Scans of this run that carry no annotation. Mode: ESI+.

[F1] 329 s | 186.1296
84.9585 = 12, 93.0683 = 13, 98.9731 = 16, 103.0917 = 12, 107.0810 = 14, 124.0317 = 18, 127.0913 = 38, 139.0255 = 16, 140.0004 = 51, 144.9867 = 21, 146.0162 = 22, 146.0904 = 14, 147.1071 = 15, 158.0122 = 27, 163.1130 = 100, 164.0620 = 30, 181.1275 = 25, 186.1294 = 41

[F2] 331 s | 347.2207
82.0723 = 17, 105.0597 = 20, 115.0346 = 17, 121.0629 = 38, 130.0854 = 17, 143.0802 = 17, 163.1145 = 32, 171.1274 = 17, 173.1342 = 29, 203.9559 = 19, 213.8881 = 17, 242.1676 = 21, 254.1593 = 17, 269.1839 = 37, 271.2049 = 20, 272.0257 = 18, 283.1119 = 37, 347.2235 = 100

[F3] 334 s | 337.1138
162.9681 = 16, 181.0188 = 13, 191.0608 = 11, 191.1944 = 13, 204.0137 = 18, 236.9767 = 14, 247.0789 = 13, 248.0044 = 13, 276.1229 = 17, 287.1492 = 26, 291.1069 = 11, 312.0962 = 13, 321.1230 = 15, 322.1693 = 16, 333.9028 = 16, 335.1087 = 15, 335.2070 = 21, 337.1172 = 100

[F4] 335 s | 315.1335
167.0651 = 9, 167.0996 = 5, 173.1124 = 4, 184.0954 = 8, 199.1235 = 6, 211.0851 = 5, 212.0921 = 8, 214.9327 = 4, 225.1040 = 4, 227.1176 = 13, 240.0881 = 39, 255.0583 = 4, 255.1119 = 48, 256.1130 = 14, 264.0108 = 6, 297.1220 = 100, 298.1289 = 14, 315.1357 = 56

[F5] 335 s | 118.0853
105.0130 = 7, 118.0845 = 100

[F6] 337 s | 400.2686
85.0252 = 7, 87.0416 = 7, 141.0513 = 7, 144.0955 = 6, 145.1033 = 9, 153.0903 = 8, 154.1325 = 7, 161.1321 = 13, 179.1073 = 7, 182.9877 = 9, 237.1041 = 8, 239.9988 = 7, 288.1201 = 8, 304.9925 = 7, 375.8848 = 9, 397.8437 = 7, 398.2562 = 10, 400.2701 = 100

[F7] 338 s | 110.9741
87.0053 = 100, 91.0165 = 31, 96.0060 = 25, 99.0110 = 62, 110.9745 = 11

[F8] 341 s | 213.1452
98.0523 = 13, 99.9830 = 9, 132.9581 = 4, 133.0874 = 6, 143.9951 = 9, 145.0003 = 7, 155.0809 = 7, 170.1888 = 4, 170.9974 = 5, 172.9550 = 5, 173.9657 = 5, 184.9902 = 7, 191.9676 = 15, 195.1194 = 17, 199.0104 = 7, 213.1458 = 100

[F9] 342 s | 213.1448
125.9830 = 6, 147.9770 = 6, 159.0654 = 10, 174.0036 = 3, 184.9896 = 6, 209.9879 = 7, 213.1445 = 100

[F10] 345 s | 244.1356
122.1033 = 5, 123.0423 = 3, 128.9856 = 5, 131.0014 = 10, 132.0129 = 11, 134.9842 = 5, 139.1337 = 3, 140.1411 = 9, 142.9783 = 5, 150.9320 = 4, 155.0838 = 5, 156.0908 = 5, 172.9958 = 3, 184.0985 = 4, 202.0099 = 5, 212.1146 = 5, 227.9744 = 6, 244.1372 = 100

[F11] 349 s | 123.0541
80.0476 = 7, 88.0224 = 6, 113.9645 = 3, 123.0547 = 100

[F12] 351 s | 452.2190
120.0797 = 99, 138.0619 = 9, 175.0142 = 9, 203.8815 = 9, 220.0918 = 9, 222.9658 = 11, 246.1033 = 9, 276.1367 = 10, 279.1695 = 100, 280.1711 = 30, 317.0972 = 10, 321.1244 = 34, 339.8957 = 9, 370.9148 = 11, 422.1349 = 9, 443.1669 = 9, 449.2910 = 12, 450.2014 = 16

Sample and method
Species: Mus musculus
Acquired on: maXis
Health: autism spectrum disorder model
Dataset: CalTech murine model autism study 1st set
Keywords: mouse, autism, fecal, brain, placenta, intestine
